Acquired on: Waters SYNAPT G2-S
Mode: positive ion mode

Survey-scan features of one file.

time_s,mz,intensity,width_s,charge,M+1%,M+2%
42,171.149,2.8e3,29,-,-,-
46,244.079,2.8e3,12,-,-,-
46,124.088,2.7e3,22,-,-,-
46,277.089,2.6e3,17,-,-,-
46,233.062,2.0e3,12,-,-,-
51,172.096,3.5e3,33,-,-,-
51,170.081,3.3e3,13,-,-,-
51,184.096,2.9e3,20,-,-,-
51,114.092,2.7e3,13,-,-,-
51,186.076,2.7e3,25,-,-,-
51,138.067,2.7e3,13,-,-,-
51,232.027,2.2e3,20,-,-,-
51,123.055,2.2e3,13,-,-,-
51,159.077,2.2e3,25,-,-,-
51,176.128,1.9e3,24,-,-,-
51,197.054,1.3e3,17,-,-,-
54,164.921,2.7e3,32,-,-,-
54,142.939,2.4e3,20,-,-,-
54,219.083,2.3e3,24,-,-,-
54,146.027,1.4e3,20,-,-,-
54,453.124,4.6e2,20,-,-,-
59,204.086,3.7e3,28,-,-,-
59,580.219,3.6e3,20,-,-,-
59,415.962,3.4e3,17,-,-,-
59,152.032,3.3e3,25,-,-,-
59,132.987,3.3e3,17,-,-,-
59,136.014,3.0e3,20,-,-,-
59,226.069,2.8e3,25,-,-,-
59,218.048,2.1e3,15,-,-,-
59,287.067,1.2e3,17,-,-,-
59,317.084,8.8e2,17,-,-,-
63,265.085,2.6e3,20,-,-,-
63,196.083,2.3e3,20,-,-,-
63,180.051,2.2e3,24,-,-,-
63,187.108,2.0e3,28,-,-,-
63,255.095,1.6e3,45,-,-,-
63,558.236,1.4e3,25,-,-,-
66,272.123,3.3e3,24,-,-,-
66,173.056,2.3e3,20,-,-,-
66,197.005,2.0e3,15,-,-,-
66,328.088,1.5e3,15,-,-,-
66,244.129,1.2e3,15,-,-,-
66,157.047,1.2e3,16,-,-,-
66,319.090,9.2e2,28,-,-,-
66,363.025,7.6e2,17,-,-,-
66,418.130,5.8e2,33,-,-,-
66,366.133,4.2e2,28,-,-,-
71,212.053,2.9e3,20,-,-,-
71,276.071,2.2e3,13,-,-,-
71,224.066,2.0e3,16,-,-,-
71,251.103,1.2e3,36,-,-,-
71,328.186,1.0e3,28,-,-,-
71,283.165,1.0e3,16,-,-,-
71,284.074,9.8e2,20,-,-,-
71,118.065,5.3e2,25,-,-,-
74,157.013,3.3e3,23,-,-,-
74,213.123,3.1e3,20,-,-,-
74,442.105,2.9e3,12,-,-,-
74,310.100,2.5e3,12,-,-,-
74,198.074,2.3e3,21,-,-,-
74,303.070,2.2e3,28,-,-,-
74,154.061,1.6e3,20,-,-,-
74,119.016,1.3e3,28,-,-,-
74,208.061,9.9e2,32,-,-,-
74,224.103,9.8e2,16,-,-,-
74,174.059,7.8e2,25,-,-,-
74,263.074,6.3e2,20,-,-,-
74,256.118,5.6e2,20,-,-,-
79,121.065,2.6e3,16,-,-,-
79,349.139,2.6e3,20,1,23,-
79,244.155,2.4e3,16,-,-,-
79,354.128,1.7e3,28,-,-,-
79,281.074,1.7e3,21,-,-,-
79,167.081,1.5e3,25,-,-,-
79,136.932,1.4e3,40,-,-,-
79,362.084,1.0e3,21,-,-,-
79,271.107,1.0e3,20,-,-,-
79,254.080,7.1e2,16,-,-,-
79,170.061,7.1e2,16,-,-,-
79,376.109,6.7e2,20,-,-,-
82,156.138,3.6e3,12,-,-,-
82,229.032,3.1e3,16,-,-,-
82,300.107,2.8e3,16,-,-,-
82,185.092,2.2e3,20,-,-,-
82,405.105,1.5e3,20,-,-,-
82,229.097,1.4e3,20,-,-,-
82,332.111,1.4e3,20,-,-,-
82,331.127,1.3e3,16,-,-,-
82,171.097,1.2e3,16,-,-,-
82,308.084,1.2e3,20,-,-,-
82,176.043,6.8e2,16,-,-,-
87,230.102,3.7e3,20,-,-,-
87,108.045,3.4e3,20,-,-,-
87,348.068,3.1e3,15,-,-,-
87,104.071,2.2e3,15,-,-,-
87,234.043,1.8e3,20,-,-,-
87,248.132,1.7e3,15,-,-,-
87,243.083,1.3e3,20,-,-,-
87,236.016,1.3e3,15,-,-,-
87,168.029,1.1e3,15,-,-,-
87,341.027,7.2e2,25,-,-,-
91,148.040,2.4e3,25,-,-,-
91,252.109,1.8e3,16,-,-,-
91,140.082,1.8e3,16,-,-,-
91,191.032,5.0e2,25,-,-,-
94,167.032,1.8e3,36,-,-,-
94,157.097,1.5e3,24,-,-,-
94,113.964,1.0e3,48,-,-,-
94,359.037,9.6e2,28,-,-,-
94,195.912,6.1e2,32,-,-,-
99,162.022,2.2e3,32,-,-,-
99,155.082,2.2e3,16,-,-,-
99,147.047,1.3e3,12,-,-,-
99,261.053,4.1e2,32,-,-,-
102,140.071,2.7e3,49,-,-,-
102,311.123,2.4e3,21,-,-,-
102,215.102,1.4e3,28,-,-,-
107,265.085,3.4e3,24,-,-,-
107,310.128,2.6e3,17,-,-,-
107,191.081,2.6e3,33,-,-,-
107,200.128,1.4e3,17,-,-,-
107,294.106,1.4e3,12,-,-,-
111,178.123,3.7e3,29,-,-,-
111,137.072,2.8e3,21,-,-,-
111,253.069,2.7e3,33,-,-,-
111,193.098,2.1e3,37,-,-,-
111,271.077,1.8e3,21,-,-,-
111,270.094,1.4e3,53,-,-,-
116,236.091,3.7e3,34,-,-,-
116,234.077,3.5e3,38,-,-,-
116,264.086,3.5e3,24,-,-,-
116,206.117,3.3e3,21,-,-,-
116,124.076,3.2e3,29,-,-,-
116,302.068,3.2e3,17,-,-,-
116,224.091,3.0e3,33,-,-,-
116,222.113,2.6e3,38,-,-,-
116,215.140,2.3e3,42,-,-,-
116,182.118,2.1e3,29,-,-,-
116,241.068,2.1e3,16,-,-,-
116,292.085,2.1e3,17,-,-,-
116,254.139,2.1e3,17,-,-,-
119,326.159,3.4e3,41,-,-,-
119,250.108,3.3e3,41,-,-,-
119,292.119,2.8e3,42,-,-,-
119,179.081,2.6e3,16,-,-,-
119,236.128,2.3e3,21,-,-,-
119,100.076,2.0e3,25,-,-,-
119,244.095,1.9e3,41,-,-,-
119,134.026,1.6e3,34,-,-,-
119,264.123,1.5e3,53,-,-,-
123,308.121,3.7e3,29,-,-,-
123,187.073,3.5e3,29,-,-,-
123,128.071,3.4e3,34,-,-,-
123,215.089,2.9e3,29,-,-,-
123,257.099,2.7e3,29,-,-,-
123,293.113,2.1e3,24,-,-,-
123,234.113,1.6e3,38,-,-,-
123,426.143,1.1e3,41,-,-,-
128,411.125,3.0e3,24,-,-,-
128,183.065,3.0e3,38,-,-,-
128,120.045,3.0e3,24,-,-,-
128,125.060,2.9e3,33,-,-,-
128,252.123,2.9e3,24,-,-,-
128,210.076,2.5e3,41,-,-,-
128,223.108,2.3e3,26,-,-,-
128,295.165,2.2e3,26,-,-,-
128,246.112,1.8e3,29,-,-,-
131,202.017,3.4e3,21,-,-,-
131,249.113,3.1e3,24,-,-,-
131,382.114,2.6e3,38,-,-,-
131,239.139,2.5e3,38,-,-,-
131,133.065,2.1e3,95,-,-,-
131,437.105,1.9e3,17,-,-,-
136,355.099,3.7e3,37,-,-,-
136,227.089,3.1e3,41,-,-,-
136,383.095,3.0e3,38,-,-,-
136,165.091,3.0e3,70,-,-,-
136,119.086,2.9e3,78,-,-,-
136,145.102,2.7e3,81,-,-,-
136,121.065,2.3e3,41,-,-,-
136,151.112,2.1e3,29,-,-,-
136,233.128,2.0e3,17,-,-,-
136,265.142,1.5e3,29,-,-,-
136,428.160,1.4e3,34,-,-,-
140,425.104,3.3e3,26,-,-,-
140,235.059,3.1e3,29,-,-,-
145,251.139,3.5e3,46,-,-,-
145,327.177,1.0e3,29,-,-,-
148,246.075,3.4e3,34,-,-,-
148,395.130,3.3e3,24,-,-,-
148,262.107,3.2e3,50,-,-,-
148,244.060,3.0e3,66,-,-,-
148,279.094,2.6e3,70,-,-,-
148,323.109,2.3e3,29,-,-,-
148,290.142,2.0e3,29,-,-,-
148,421.110,1.9e3,62,-,-,-
148,328.118,1.6e3,29,-,-,-
148,315.133,1.5e3,20,-,-,-
152,311.146,3.6e3,41,-,-,-
152,379.099,3.3e3,33,-,-,-
152,441.173,3.3e3,41,-,-,-
152,139.076,2.9e3,54,-,-,-
152,191.143,2.1e3,62,-,-,-
152,209.154,2.0e3,29,-,-,-
152,179.106,1.9e3,32,-,-,-
152,351.143,1.9e3,37,-,-,-
152,443.187,1.9e3,53,-,-,-
157,260.093,3.0e3,17,-,-,-
157,369.116,2.8e3,37,-,-,-
157,280.118,2.7e3,58,-,-,-
157,291.121,2.5e3,17,-,-,-
157,479.151,2.5e3,22,-,-,-
157,417.172,2.0e3,24,-,-,-
157,277.105,1.9e3,37,-,-,-
157,203.070,1.7e3,53,-,-,-
157,451.120,1.7e3,34,-,-,-
157,295.115,1.3e3,20,-,-,-
157,245.081,1.3e3,25,-,-,-
157,245.116,1.3e3,25,-,-,-
157,203.107,1.2e3,58,-,-,-
157,279.122,1.1e3,25,-,-,-
160,131.086,3.6e3,64,-,-,-
160,209.079,3.5e3,20,-,-,-
160,371.130,3.3e3,29,-,-,-
160,345.152,3.3e3,20,-,-,-
160,307.115,3.2e3,32,-,-,-
160,365.120,2.9e3,25,-,-,-
160,263.090,2.4e3,37,-,-,-
160,261.075,2.0e3,17,-,-,-
160,463.120,1.9e3,49,-,-,-
160,415.157,1.6e3,29,-,-,-
160,413.177,1.1e3,24,-,-,-
165,355.172,3.1e3,37,-,-,-
165,339.177,2.4e3,37,-,-,-
165,353.157,2.2e3,61,-,-,-
165,453.172,2.1e3,34,-,-,-
165,137.096,2.0e3,86,-,-,-
165,271.097,1.3e3,29,-,-,-
169,207.138,2.8e3,58,-,-,-
169,163.112,2.3e3,54,-,-,-
169,175.112,1.6e3,98,-,-,-
169,225.148,1.5e3,29,-,-,-
169,201.163,1.3e3,97,-,-,-
174,175.076,1.9e3,34,-,-,-
174,161.096,1.8e3,78,-,-,-
174,128.062,1.3e3,52,-,-,-
174,157.102,1.1e3,69,-,-,-
177,183.101,3.2e3,66,-,-,-
177,421.146,3.1e3,17,-,-,-
177,183.117,2.3e3,20,-,-,-
177,129.070,1.4e3,42,-,-,-
181,293.147,3.6e3,24,-,-,-
181,135.081,3.4e3,66,-,-,-
181,235.095,2.8e3,49,-,-,-
181,343.136,1.7e3,34,-,-,-
181,325.161,1.6e3,49,-,-,-
181,237.111,1.3e3,155,-,-,-
181,321.168,9.8e2,57,-,-,-
186,296.150,3.6e3,15,-,-,-
186,281.136,2.9e3,42,-,-,-
186,111.081,2.9e3,25,-,-,-
186,297.167,2.7e3,13,-,-,-
186,203.179,2.0e3,61,-,-,-
186,337.162,1.7e3,49,-,-,-
186,123.117,1.4e3,86,-,-,-
186,219.174,1.4e3,61,-,-,-
186,251.163,1.3e3,54,-,-,-
186,161.133,1.2e3,66,-,-,-
186,301.074,9.4e2,42,-,-,-
186,187.149,7.6e2,20,-,-,-
189,413.265,2.8e3,94,-,-,-
189,239.125,2.5e3,29,-,-,-
189,396.169,2.5e3,17,-,-,-
189,327.104,2.3e3,45,-,-,-
189,405.114,2.0e3,29,-,-,-
189,426.181,1.5e3,20,-,-,-
189,461.103,1.2e3,17,-,-,-
189,263.127,1.2e3,102,-,-,-
189,217.123,1.1e3,81,-,-,-
189,433.110,6.9e2,20,-,-,-
194,243.120,3.6e3,17,-,-,-
194,453.208,3.4e3,40,1,41,-
194,287.200,2.9e3,29,-,-,-
194,469.167,2.9e3,25,-,-,-
194,252.124,2.0e3,33,-,-,-
194,467.188,2.0e3,17,-,-,-
194,467.151,1.8e3,22,-,-,-
194,481.218,1.6e3,25,-,-,-
194,171.081,1.2e3,37,-,-,-
194,349.126,1.0e3,33,-,-,-
194,233.079,8.5e2,65,-,-,-
194,351.105,8.4e2,24,-,-,-
197,265.143,3.5e3,17,-,-,-
197,395.133,2.4e3,13,-,-,-
197,219.101,2.2e3,37,-,-,-
197,374.252,2.1e3,29,-,-,-
197,371.168,2.0e3,20,-,-,-
202,447.196,3.1e3,37,-,-,-
202,219.138,3.1e3,15,-,-,-
202,253.105,3.0e3,37,-,-,-
202,159.117,3.0e3,15,-,-,-
202,147.117,2.7e3,90,-,-,-
202,249.147,2.5e3,15,-,-,-
202,173.133,2.4e3,37,-,-,-
202,147.045,2.3e3,24,-,-,-
202,231.138,2.3e3,32,-,-,-
202,279.120,2.2e3,33,-,-,-
202,205.122,1.7e3,12,-,-,-
202,393.115,1.6e3,20,-,-,-
202,306.137,1.5e3,37,-,-,-
202,505.132,1.3e3,29,-,-,-
202,465.172,1.3e3,49,-,-,-
202,410.149,1.2e3,28,-,-,-
202,159.081,1.1e3,52,-,-,-
206,455.224,3.7e3,37,-,-,-
206,273.167,2.8e3,20,-,-,-
206,293.172,2.5e3,25,-,-,-
206,277.142,9.4e2,85,-,-,-
209,698.305,3.5e3,12,-,-,-
209,259.095,3.4e3,25,-,-,-
209,287.146,2.7e3,20,-,-,-
209,197.129,2.7e3,17,-,-,-
209,229.141,1.9e3,28,-,-,-
209,414.268,7.4e2,118,-,-,-
209,271.095,6.1e2,60,-,-,-
214,269.136,3.6e3,20,-,-,-
214,175.148,3.4e3,25,-,-,-
214,295.095,3.1e3,15,-,-,-
214,107.050,2.9e3,17,-,-,-
214,409.183,2.8e3,24,-,-,-
214,233.153,2.2e3,17,-,-,-
214,429.114,2.1e3,12,-,-,-
214,295.188,2.1e3,20,-,-,-
214,139.076,1.7e3,20,-,-,-
214,698.505,1.4e3,20,-,-,-
214,431.190,1.0e3,40,-,-,-
214,313.108,1.0e3,28,-,-,-
214,448.252,9.3e2,25,-,-,-
218,469.177,3.3e3,25,-,-,-
218,271.152,3.2e3,24,-,-,-
218,239.126,3.2e3,28,-,-,-
218,463.236,2.9e3,20,-,-,-
218,177.164,2.7e3,21,-,-,-
218,450.176,2.6e3,20,-,-,-
218,309.167,1.5e3,111,-,-,-
218,195.138,7.0e2,57,-,-,-
222,337.089,3.0e3,28,-,-,-
222,371.166,1.7e3,37,-,-,-
222,231.061,1.4e3,20,-,-,-
222,285.131,7.9e2,32,-,-,-
222,222.111,5.2e2,17,-,-,-
222,274.106,5.0e2,50,-,-,-
226,305.136,3.4e3,17,-,-,-
226,423.161,3.3e3,15,-,-,-
226,401.117,1.6e3,49,-,-,-
226,317.213,1.1e3,40,-,-,-
226,195.099,1.0e3,57,-,-,-
226,333.131,8.2e2,69,-,-,-
231,231.101,2.8e3,40,-,-,-
231,173.079,2.7e3,15,-,-,-
231,146.060,2.7e3,40,-,-,-
231,307.151,2.6e3,20,-,-,-
231,189.091,2.4e3,44,-,-,-
231,394.196,2.2e3,28,1,33,-
231,221.116,1.8e3,15,-,-,-
231,209.154,1.7e3,49,-,-,-
231,153.055,1.5e3,24,-,-,-
231,113.987,1.5e3,20,-,-,-
231,505.129,1.3e3,28,-,-,-
234,471.219,3.1e3,25,1,20,-
234,165.055,2.5e3,20,-,-,-
234,477.135,2.4e3,25,-,-,-
234,401.141,2.1e3,28,-,-,-
234,273.112,1.3e3,111,-,-,-
234,335.147,9.9e2,33,-,-,-
234,507.241,9.6e2,15,-,-,-
234,264.125,8.4e2,44,-,-,-
234,276.124,6.8e2,20,-,-,-
234,201.956,4.2e2,69,-,-,-
238,167.107,3.5e3,15,-,-,-
238,421.111,2.2e3,24,-,-,-
238,413.213,1.2e3,12,-,-,-
238,389.120,6.0e2,24,-,-,-
238,411.234,4.2e2,40,-,-,-
238,323.146,3.0e2,28,-,-,-
242,423.126,3.6e3,20,1,18,-
242,405.114,2.9e3,20,-,-,-
242,305.136,2.7e3,17,-,-,-
242,317.134,1.2e3,25,-,-,-
242,277.105,1.0e3,32,-,-,-
242,293.100,8.7e2,20,-,-,-
242,215.106,8.1e2,77,-,-,-
242,250.116,7.9e2,20,-,-,-
242,155.071,7.1e2,33,-,-,-
242,339.141,4.6e2,41,-,-,-
242,127.040,4.0e2,25,-,-,-
246,407.166,3.4e3,28,-,-,-
246,311.146,3.3e3,17,-,-,-
246,173.133,3.0e3,17,-,-,-
246,231.137,2.2e3,20,-,-,-
